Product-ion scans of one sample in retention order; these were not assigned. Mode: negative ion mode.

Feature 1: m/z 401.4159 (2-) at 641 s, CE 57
134.0472 100
78.9591 55
382.7510 18
107.0363 12
306.4106 11
322.4045 8
478.7755 5
222.2561 5
99.0556 5
661.7007 4

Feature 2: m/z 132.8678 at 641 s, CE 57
132.8678 100
90.2435 6
120.3331 5
115.5628 5

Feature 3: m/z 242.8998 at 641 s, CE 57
4952.9487 100
2330.1072 96
5009.5098 90
1042.5586 83
2040.1310 81
1587.6016 80

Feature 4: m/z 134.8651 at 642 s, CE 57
134.8653 100
99.5191 4
81.0573 4
72.8234 3

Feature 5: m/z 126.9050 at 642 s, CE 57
126.9049 100
117.9690 1

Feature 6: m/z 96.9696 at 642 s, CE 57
78.9591 100
96.9696 11

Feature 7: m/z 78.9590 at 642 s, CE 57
78.9590 100

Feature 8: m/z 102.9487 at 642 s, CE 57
87.9252 100
64.9327 39

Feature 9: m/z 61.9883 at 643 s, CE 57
61.9882 100

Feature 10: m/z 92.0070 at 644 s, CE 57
58.3389 100

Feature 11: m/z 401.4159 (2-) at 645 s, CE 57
134.0471 100
78.9590 48
382.7503 17
478.7706 13
322.4034 9
315.4160 7
135.0510 6
476.9959 6
496.7807 6
576.1099 6

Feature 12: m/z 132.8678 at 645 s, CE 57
132.8679 100
115.0036 5
59.3984 4
125.5077 3
65.9889 3
89.1997 3
54.6895 3
69.7322 3

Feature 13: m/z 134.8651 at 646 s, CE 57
134.8654 100
113.1241 3
77.1006 3
50.9356 3
84.0448 3

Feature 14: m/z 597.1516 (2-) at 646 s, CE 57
597.1517 100
140.0116 18
426.5826 14
96.9695 10
1009.9486 7
575.6290 7
484.1473 6
104.9223 6
714.1083 6
220.8308 6

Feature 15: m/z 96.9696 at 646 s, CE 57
78.9591 100
96.9696 13

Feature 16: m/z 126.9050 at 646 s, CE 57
126.9049 100
126.9341 2
126.8817 2

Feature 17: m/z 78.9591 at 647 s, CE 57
78.9590 100
62.9641 1

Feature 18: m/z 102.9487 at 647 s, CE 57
87.9252 100
83.9899 35
99.0038 32
57.0340 28

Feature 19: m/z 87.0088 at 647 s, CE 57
60.8095 100

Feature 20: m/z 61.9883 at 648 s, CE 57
61.9882 100

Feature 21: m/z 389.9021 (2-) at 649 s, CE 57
78.9590 100
111.0199 62
382.7528 29
294.8953 17
478.7662 13
462.6867 11
129.9492 10
454.0256 10
187.2792 10
144.7696 10

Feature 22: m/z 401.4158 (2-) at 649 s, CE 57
134.0471 100
78.9590 58
382.7512 18
478.7732 14
306.4083 11
107.0365 9
322.4029 7
496.7869 6
315.4132 6
615.3987 5

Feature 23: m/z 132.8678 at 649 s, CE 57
132.8678 100
115.0038 4
89.9444 3
74.6043 3
51.7546 3
52.1195 3

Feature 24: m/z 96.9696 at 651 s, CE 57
78.9591 100
96.9696 13

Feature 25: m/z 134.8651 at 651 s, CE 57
134.8653 100
80.9917 3
105.8310 3
75.9229 3

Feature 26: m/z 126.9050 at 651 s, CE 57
126.9049 100
50.0126 1
107.1301 1

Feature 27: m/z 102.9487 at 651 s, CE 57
87.9252 100
74.4232 27

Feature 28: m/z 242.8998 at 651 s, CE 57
4103.3965 100
1584.4968 97
2126.3669 92
4533.8799 90
1829.5111 89
670.0154 77
556.8363 74
1744.4603 68
703.9043 66

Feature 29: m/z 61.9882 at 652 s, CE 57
61.9882 100

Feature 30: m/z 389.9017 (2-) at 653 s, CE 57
78.9590 100
111.0200 55
382.7506 20
177.4497 14
237.6912 12
109.3464 12
158.6803 12
404.2544 12
160.0456 12
225.9747 11

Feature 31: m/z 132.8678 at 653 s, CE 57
132.8678 100
115.0035 6
71.0137 5
66.0707 3

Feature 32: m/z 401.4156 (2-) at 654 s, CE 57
134.0470 100
78.9587 40
382.7515 18
478.7674 15
66.0564 11
502.0643 10
56.3575 10
142.7852 10
136.0643 10
79.1290 9

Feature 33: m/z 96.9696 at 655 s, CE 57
78.9590 100
96.9696 12

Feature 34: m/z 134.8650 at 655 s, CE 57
134.8653 100
103.7714 3
74.1604 3
64.8664 3

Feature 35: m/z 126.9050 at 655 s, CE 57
126.9049 100
104.9172 1

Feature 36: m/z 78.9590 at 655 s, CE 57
78.9590 100

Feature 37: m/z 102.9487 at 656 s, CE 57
87.9253 100
81.8290 46
61.7894 44
92.9792 42

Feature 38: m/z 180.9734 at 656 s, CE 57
136.9836 100
92.9938 82
92.9200 73
136.9095 40
180.9725 16
177.9214 8

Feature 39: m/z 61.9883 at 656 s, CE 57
61.9882 100

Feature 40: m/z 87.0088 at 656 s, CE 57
87.0085 100

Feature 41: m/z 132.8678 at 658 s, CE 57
132.8678 100
115.0033 5
65.5916 3
56.9426 2

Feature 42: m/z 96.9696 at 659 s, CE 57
78.9590 100
96.9696 13

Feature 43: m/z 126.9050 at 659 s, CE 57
126.9049 100
119.8922 1
119.9191 1

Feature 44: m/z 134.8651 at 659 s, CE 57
134.8653 100
88.9919 3
81.8880 2

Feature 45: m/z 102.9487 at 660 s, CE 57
87.9254 100
55.4855 35
70.7479 33
62.6486 32

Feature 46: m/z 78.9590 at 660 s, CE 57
78.9590 100

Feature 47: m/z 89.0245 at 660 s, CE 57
89.0244 100
66.5733 6

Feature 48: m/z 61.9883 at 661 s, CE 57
61.9882 100

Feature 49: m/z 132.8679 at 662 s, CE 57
132.8678 100
115.0038 3
107.1181 3
95.2469 3
64.3581 2

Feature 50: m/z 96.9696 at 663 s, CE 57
78.9590 100
96.9696 13

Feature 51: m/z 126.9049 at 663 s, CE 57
126.9049 100
87.8778 1
107.8736 1

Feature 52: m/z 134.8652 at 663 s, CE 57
134.8653 100
63.9483 2
63.9443 2
53.4490 2

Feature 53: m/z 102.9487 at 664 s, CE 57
87.9251 100
80.1444 33
51.3238 30

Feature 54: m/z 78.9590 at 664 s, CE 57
78.9590 100
62.9641 1

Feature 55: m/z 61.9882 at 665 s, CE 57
61.9882 100

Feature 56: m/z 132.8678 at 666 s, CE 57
132.8678 100
62.1354 2
115.0031 2
79.3038 2
51.5922 2
69.9315 2

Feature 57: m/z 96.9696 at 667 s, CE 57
78.9590 100
96.9696 12

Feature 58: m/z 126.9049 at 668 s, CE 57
126.9049 100
91.9432 1
65.0145 1

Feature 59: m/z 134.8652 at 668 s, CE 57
134.8654 100
79.1923 2
76.6898 2
54.3039 2
78.8794 2
71.5612 2

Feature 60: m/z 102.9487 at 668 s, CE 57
87.9253 100
80.4831 29
94.9131 28
85.6280 25
53.3004 25
57.0350 24
55.2199 23
57.3830 22

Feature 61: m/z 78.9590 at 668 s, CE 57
78.9590 100
72.2945 1

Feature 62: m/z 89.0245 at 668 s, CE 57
89.0244 100
77.6401 4

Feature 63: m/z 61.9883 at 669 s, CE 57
61.9882 100

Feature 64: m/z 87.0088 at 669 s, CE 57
87.0091 100
80.3917 85

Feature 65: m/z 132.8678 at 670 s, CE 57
132.8678 100
82.1016 2
110.0548 2
93.9662 2
79.9123 2

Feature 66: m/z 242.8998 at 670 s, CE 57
5457.0171 100
2414.8564 80
3115.4719 77
1426.2726 75
3142.6460 74
3124.2332 69
3026.8088 67

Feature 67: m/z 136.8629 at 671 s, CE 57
136.8627 100
92.9196 7
93.0345 6
61.4587 5
75.3538 5
50.1058 5

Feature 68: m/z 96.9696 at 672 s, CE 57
78.9591 100
96.9696 12

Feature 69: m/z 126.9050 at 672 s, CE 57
126.9049 100
126.8817 2
126.9345 2

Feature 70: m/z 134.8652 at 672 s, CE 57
134.8653 100
106.8737 2
62.0394 1

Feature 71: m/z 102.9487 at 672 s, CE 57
87.9249 100
57.0343 42
94.9887 40
97.7993 36
78.3098 34

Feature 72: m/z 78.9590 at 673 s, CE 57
78.9590 100

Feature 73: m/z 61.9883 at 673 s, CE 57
61.9882 100

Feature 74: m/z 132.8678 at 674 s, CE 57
132.8678 100
71.0137 2
74.5664 2
94.4028 2
105.3209 2
75.8925 2

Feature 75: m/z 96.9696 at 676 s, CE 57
78.9590 100
96.9696 12

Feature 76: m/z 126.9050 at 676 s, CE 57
126.9049 100
62.9452 1
65.0520 1

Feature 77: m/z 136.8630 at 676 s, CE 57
136.8626 100
92.9200 7
93.0346 6
120.2888 4
82.6643 4
71.1253 4
77.8130 4
62.6184 3

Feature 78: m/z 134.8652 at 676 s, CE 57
134.8653 100
129.8302 1
68.4224 1

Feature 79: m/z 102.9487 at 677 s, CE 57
87.9247 100
87.0056 53

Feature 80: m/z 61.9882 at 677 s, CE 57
61.9882 100

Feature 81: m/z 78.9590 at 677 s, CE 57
78.9590 100

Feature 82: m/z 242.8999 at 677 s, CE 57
2385.4084 100
4404.2515 94
3182.8447 93
760.0168 83
1987.9054 77
1890.1127 76

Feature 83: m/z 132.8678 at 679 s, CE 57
132.8678 100
71.0138 2
80.0091 2
78.0753 1

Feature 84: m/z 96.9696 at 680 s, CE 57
78.9590 100
96.9696 12

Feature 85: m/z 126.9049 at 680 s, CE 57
126.9049 100
106.8745 1

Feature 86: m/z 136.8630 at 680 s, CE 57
136.8627 100
93.0349 7
63.9431 6
92.9206 6
97.8894 5

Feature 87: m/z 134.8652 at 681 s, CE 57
134.8653 100
108.3702 2
118.8108 2
112.7332 2
57.3171 2
113.8557 2

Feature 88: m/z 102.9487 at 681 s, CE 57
87.9255 100
50.0526 42
77.0695 41
50.9606 39
51.0791 39

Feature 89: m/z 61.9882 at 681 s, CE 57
61.9882 100

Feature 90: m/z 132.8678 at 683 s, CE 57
132.8678 100
60.7318 2
69.3337 2
59.0206 2
63.2115 2

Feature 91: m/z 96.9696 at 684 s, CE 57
78.9590 100
96.9696 13

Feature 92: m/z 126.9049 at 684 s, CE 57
126.9049 100
103.8826 1
81.8884 1

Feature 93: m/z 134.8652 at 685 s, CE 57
134.8653 100
103.5797 1

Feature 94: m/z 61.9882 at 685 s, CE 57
61.9882 100

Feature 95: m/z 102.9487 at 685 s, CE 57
87.9252 100
82.6930 39
89.0391 39
53.2398 33

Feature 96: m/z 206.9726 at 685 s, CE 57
162.9828 100
118.9928 58
206.9717 51
75.0031 20
78.9589 18

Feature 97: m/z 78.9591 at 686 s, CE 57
78.9590 100
69.1964 1

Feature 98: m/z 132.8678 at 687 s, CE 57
132.8678 100
115.0038 2
71.0139 2

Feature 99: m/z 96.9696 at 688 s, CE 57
78.9590 100
96.9696 13

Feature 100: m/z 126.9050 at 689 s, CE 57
126.9049 100
79.0501 1
115.8808 1

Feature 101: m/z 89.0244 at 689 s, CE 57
89.0244 100
57.3321 6

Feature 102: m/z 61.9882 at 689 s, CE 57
61.9882 100

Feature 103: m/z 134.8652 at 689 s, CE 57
134.8653 100
111.1026 2
66.9804 2

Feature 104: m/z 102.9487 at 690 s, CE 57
87.9255 100
75.8101 61
74.9305 56
84.4592 50

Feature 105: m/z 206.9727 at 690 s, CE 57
162.9830 100
118.9928 67
206.9724 43
75.0030 31
78.9590 19
133.1106 6

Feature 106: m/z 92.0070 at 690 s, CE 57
59.4539 100

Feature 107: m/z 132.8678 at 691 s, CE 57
132.8678 100
122.4436 2
85.6008 2
63.2278 2

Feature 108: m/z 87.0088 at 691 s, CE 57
85.0324 100
54.5730 74

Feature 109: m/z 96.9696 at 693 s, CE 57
78.9590 100
96.9696 12

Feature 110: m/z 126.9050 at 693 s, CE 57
126.9049 100
51.9093 1

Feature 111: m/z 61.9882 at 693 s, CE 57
61.9882 100

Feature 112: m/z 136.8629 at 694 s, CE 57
136.8627 100
116.4022 5
97.4595 5
122.8527 4
91.5483 4

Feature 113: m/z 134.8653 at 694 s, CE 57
134.8653 100
129.8920 2
68.8893 2
72.5785 2
73.6736 2
83.4039 2
80.7709 1

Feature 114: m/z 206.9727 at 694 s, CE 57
162.9827 100
118.9929 79
206.9726 45
75.0032 40
78.9591 15

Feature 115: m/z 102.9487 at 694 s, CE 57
87.9254 100
57.6256 42

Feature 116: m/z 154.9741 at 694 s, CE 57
110.9844 100
66.9945 56
154.9743 20
78.9589 17
138.8664 6

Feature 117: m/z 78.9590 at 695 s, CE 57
78.9591 100
62.9642 1

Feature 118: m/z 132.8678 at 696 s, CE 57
132.8678 100
57.3637 2
94.9174 2
65.3955 2
83.8823 2
71.6210 2
78.1688 2
60.2609 2

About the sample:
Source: Homo sapiens
MS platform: Thermo Q Exactive HF hybrid Orbitrap
Time: 4 days
Strain: A549
Material: A549 cells
Treatment: mock infection (DMEM only)
This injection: genotype: Human
Title: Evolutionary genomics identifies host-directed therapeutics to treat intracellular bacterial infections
